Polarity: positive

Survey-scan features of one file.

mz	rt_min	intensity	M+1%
581.584	17.13	9.0e1	-
617.481	17.13	8.4e1	-
469.439	17.13	7.4e1	-
421.353	17.13	6.5e1	-
788.615	17.13	5.5e1	-
444.352	17.13	5.4e1	-
704.708	17.13	5.3e1	-
458.364	17.13	4.9e1	-
569.589	17.13	4.7e1	-
577.541	17.14	1.2e2	-
473.370	17.14	1.2e2	-
714.595	17.14	7.9e1	-
411.361	17.14	7.7e1	-
623.631	17.14	7.4e1	-
422.369	17.14	6.6e1	-
660.499	17.14	6.2e1	-
790.605	17.14	6.1e1	-
702.689	17.14	5.4e1	-
355.290	17.14	5.0e1	-
833.256	17.14	3.9e1	-
461.378	17.15	1.2e2	-
465.408	17.15	1.1e2	-
701.586	17.15	1.0e2	-
677.661	17.15	6.5e1	-
368.312	17.15	6.2e1	-
229.144	17.15	3.9e1	-
514.522	17.15	3.8e1	-
517.440	17.16	1.2e2	-
568.574	17.16	1.1e2	-
393.316	17.16	1.1e2	-
437.384	17.16	9.6e1	-
453.403	17.16	8.8e1	-
671.567	17.16	8.7e1	-
483.383	17.16	7.8e1	-
568.466	17.16	7.4e1	-
688.665	17.16	6.9e1	-
354.291	17.16	6.0e1	-
349.294	17.16	5.1e1	-
149.026	17.16	4.4e1	-
251.189	17.16	3.6e1	-
732.738	17.16	3.5e1	-
802.622	17.16	3.4e1	-
610.622	17.17	1.1e2	-
449.377	17.17	9.9e1	-
518.454	17.17	9.7e1	-
698.619	17.17	9.6e1	-
394.340	17.17	8.6e1	-
644.615	17.17	8.5e1	-
516.443	17.17	7.8e1	-
421.346	17.17	6.8e1	-
403.293	17.17	6.8e1	-
383.331	17.17	6.8e1	-
754.646	17.17	6.7e1	-
146.984	17.17	5.6e1	-
215.125	17.17	5.5e1	-
704.565	17.17	5.0e1	-
718.565	17.17	4.6e1	-
921.728	17.17	4.4e1	-
535.490	17.17	1.2e2	-
480.439	17.17	1.2e2	-
513.428	17.17	1.2e2	-
503.422	17.17	1.2e2	-
660.634	17.17	1.0e2	-
553.537	17.17	1.0e2	-
437.377	17.17	9.5e1	-
684.590	17.18	1.2e2	-
574.531	17.18	1.2e2	-
481.435	17.18	1.1e2	-
466.421	17.18	1.0e2	-
443.338	17.18	1.0e2	-
408.358	17.18	9.9e1	-
619.589	17.18	9.3e1	-
742.613	17.18	6.6e1	-
433.350	17.18	5.1e1	-
472.376	17.18	4.4e1	-
680.719	17.18	3.4e1	-
455.388	17.19	1.2e2	-
616.582	17.19	1.2e2	-
639.554	17.19	1.2e2	-
543.452	17.19	1.2e2	-
616.474	17.19	9.7e1	-
501.413	17.19	9.2e1	-
685.594	17.19	9.0e1	-
439.393	17.19	8.9e1	-
471.365	17.19	7.0e1	-
596.493	17.19	6.3e1	-
690.688	17.19	5.5e1	-
364.331	17.19	3.2e1	-
593.570	17.20	1.2e2	-
545.476	17.20	1.1e2	-
555.459	17.20	1.0e2	-
407.337	17.20	9.1e1	-
453.414	17.20	8.2e1	-
397.339	17.20	7.0e1	-
718.715	17.20	4.7e1	-
195.126	17.20	3.7e1	-
834.248	17.20	3.2e1	-
441.352	17.21	1.2e2	-
582.599	17.21	1.0e2	-
658.620	17.21	8.1e1	-
556.580	17.21	4.4e1	-
182.191	17.21	4.3e1	-
686.605	17.22	1.1e2	-
607.585	17.22	1.1e2	-
447.362	17.22	9.8e1	-
381.327	17.22	7.4e1	-
651.657	17.22	6.2e1	-
725.620	17.22	6.1e1	-
392.297	17.22	5.3e1	-
456.440	17.22	5.0e1	-
677.492	17.22	3.1e1	-
465.413	17.22	1.2e2	-
678.657	17.22	1.1e2	-
379.307	17.22	1.0e2	-
654.600	17.22	8.3e1	-
486.391	17.22	7.0e1	-
402.292	17.22	5.9e1	-
568.572	17.23	1.2e2	-
492.443	17.23	1.2e2	-
504.437	17.23	9.9e1	-
530.456	17.23	9.8e1	-
495.455	17.23	9.8e1	-
313.237	17.23	9.0e1	-
746.584	17.23	9.0e1	-
685.581	17.23	8.7e1	-
664.668	17.23	7.9e1	-
686.645	17.23	7.7e1	-
579.555	17.24	1.2e2	-
499.405	17.24	1.1e2	-
714.629	17.24	1.0e2	-
676.663	17.24	9.0e1	-
504.447	17.24	8.7e1	-
726.643	17.24	8.6e1	-
747.578	17.24	7.3e1	-
472.384	17.24	5.1e1	-
383.335	17.24	4.9e1	-
470.449	17.24	4.6e1	-
506.453	17.25	1.2e2	-
501.407	17.25	9.9e1	-
464.412	17.25	9.6e1	-
575.525	17.25	9.6e1	-
439.389	17.25	9.4e1	-
405.321	17.25	8.4e1	-
408.362	17.25	8.2e1	-
721.586	17.25	7.6e1	-
511.491	17.25	7.6e1	-
687.594	17.25	7.3e1	-
735.613	17.25	5.3e1	-
770.651	17.25	4.6e1	-
546.489	17.26	1.2e2	-
610.610	17.26	1.1e2	-
513.417	17.26	1.1e2	-
467.423	17.26	1.1e2	-
532.477	17.26	1.1e2	-
466.425	17.26	1.0e2	-
627.532	17.26	9.6e1	-
421.353	17.26	9.1e1	-
663.477	17.26	8.6e1	-
217.106	17.26	8.6e1	-
102.091	17.26	7.3e1	-
669.587	17.26	7.3e1	-
512.517	17.26	6.8e1	-
638.537	17.26	6.5e1	-
368.304	17.26	5.3e1	-
432.346	17.26	3.1e1	-
475.395	17.27	1.1e2	-
423.351	17.27	1.1e2	-
662.643	17.27	1.1e2	-
461.377	17.27	1.0e2	-
683.571	17.27	7.4e1	-
457.356	17.27	6.7e1	-
474.388	17.27	6.7e1	-
412.383	17.27	5.7e1	-
402.288	17.27	5.4e1	-
521.477	17.28	1.2e2	-
473.374	17.28	1.2e2	-
494.458	17.28	1.1e2	-
612.523	17.28	1.1e2	-
540.542	17.28	9.9e1	-
610.628	17.28	9.7e1	49
437.377	17.28	9.5e1	-
450.396	17.28	8.8e1	-
733.571	17.28	6.1e1	-
434.371	17.28	5.4e1	-
761.588	17.28	4.8e1	-
722.620	17.28	4.5e1	-
800.642	17.28	3.6e1	-
459.352	17.28	1.2e2	-
533.475	17.28	1.1e2	-
518.454	17.28	1.0e2	-
540.444	17.28	8.4e1	-
497.480	17.28	5.9e1	-
195.123	17.28	3.9e1	-
416.307	17.28	3.8e1	-
569.482	17.29	9.4e1	-
417.310	17.29	9.2e1	-
716.558	17.29	7.0e1	-
555.568	17.29	5.3e1	-
718.717	17.29	4.1e1	-
429.315	17.30	9.1e1	-
